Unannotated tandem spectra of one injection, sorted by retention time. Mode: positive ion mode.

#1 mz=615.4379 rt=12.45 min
615.4385 : 100
97.5334 : 2

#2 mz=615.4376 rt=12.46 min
615.5813 : 8
615.4395 : 100
615.3480 : 2

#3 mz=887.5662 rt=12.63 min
887.5627 : 31
885.5522 : 100
870.5615 : 2
869.5600 : 2
825.5303 : 2
610.2741 : 1
609.2686 : 2
593.2756 : 1
577.2693 : 2
576.2690 : 11
575.2650 : 29
547.2728 : 2
516.2460 : 3
515.2452 : 7
487.2475 : 2
473.2344 : 2
459.2198 : 1

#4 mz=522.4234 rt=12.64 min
288.2939 : 7
284.2673 : 10
283.2628 : 100
271.2836 : 6
270.2800 : 90
251.1794 : 4
227.1787 : 4
211.1485 : 4
183.1169 : 5
175.1509 : 4
173.1333 : 5
172.1220 : 4
171.1172 : 11
159.1164 : 4
147.1179 : 7
146.1044 : 4
145.0976 : 5
133.1025 : 5
121.0981 : 5
119.0875 : 5
105.0695 : 4

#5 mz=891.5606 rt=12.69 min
891.5633 : 43
889.5756 : 37
888.5703 : 100
887.5669 : 56
851.5734 : 3
850.5483 : 5
849.5531 : 14
848.5522 : 3
847.5766 : 3
828.5513 : 4
827.5526 : 3
653.2874 : 3
615.2603 : 3
614.2682 : 23
613.2635 : 66
612.2578 : 72
610.2743 : 13
609.2705 : 19
608.2578 : 5
594.2746 : 3
577.2703 : 3
576.2640 : 6
575.2662 : 8
572.2569 : 8
571.2540 : 21
570.2459 : 12
569.2716 : 9
569.2434 : 10
568.2672 : 4
550.2617 : 3
549.2495 : 5
527.2590 : 3
515.2435 : 3
496.2461 : 5
495.2383 : 2
423.2123 : 3

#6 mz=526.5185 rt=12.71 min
526.5187 : 91
523.5988 : 10
288.2914 : 8
284.2668 : 20
283.2624 : 84
271.2828 : 20
270.2778 : 100
88.0761 : 5

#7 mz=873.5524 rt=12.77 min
873.5522 : 93
871.5859 : 5
597.2650 : 9
596.2578 : 29
595.2549 : 100
594.2483 : 23
593.2750 : 6
592.2736 : 3
563.2264 : 2
537.2430 : 2
536.2384 : 14
535.2341 : 45
533.2563 : 2

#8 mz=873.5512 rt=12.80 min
873.5529 : 100
871.6352 : 1
871.5648 : 3
597.2620 : 7
596.2576 : 38
595.2557 : 96
594.2480 : 22
593.2759 : 3
592.2675 : 1
568.2622 : 1
567.2614 : 1
537.2427 : 2
536.2365 : 16
535.2338 : 49

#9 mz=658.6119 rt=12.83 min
658.6110 : 100

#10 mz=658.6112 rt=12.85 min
658.6104 : 100
656.5298 : 2

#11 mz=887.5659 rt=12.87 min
887.5647 : 47
885.5520 : 81
884.5460 : 4
870.5601 : 1
869.5577 : 3
858.5597 : 2
857.5612 : 4
825.5306 : 2
611.2794 : 2
610.2742 : 7
609.2669 : 25
608.2592 : 31
607.2544 : 66
606.2467 : 15
593.2751 : 1
592.2657 : 5
591.2587 : 14
580.2614 : 2
579.2556 : 5
578.2700 : 1
577.2722 : 6
576.2694 : 37
575.2646 : 100
549.2469 : 5
548.2441 : 17
547.2368 : 45
545.2104 : 2
543.2392 : 1
531.2376 : 3
519.2408 : 2
516.2499 : 4
515.2424 : 10
488.2540 : 2
487.2487 : 3
473.2325 : 2
459.2206 : 2

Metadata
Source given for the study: food metagenome
Mass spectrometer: maXis
Sample: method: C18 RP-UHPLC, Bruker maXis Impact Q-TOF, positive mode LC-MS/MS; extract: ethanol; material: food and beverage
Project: Global Foodomics dataset 3500
Keywords: food
Accession: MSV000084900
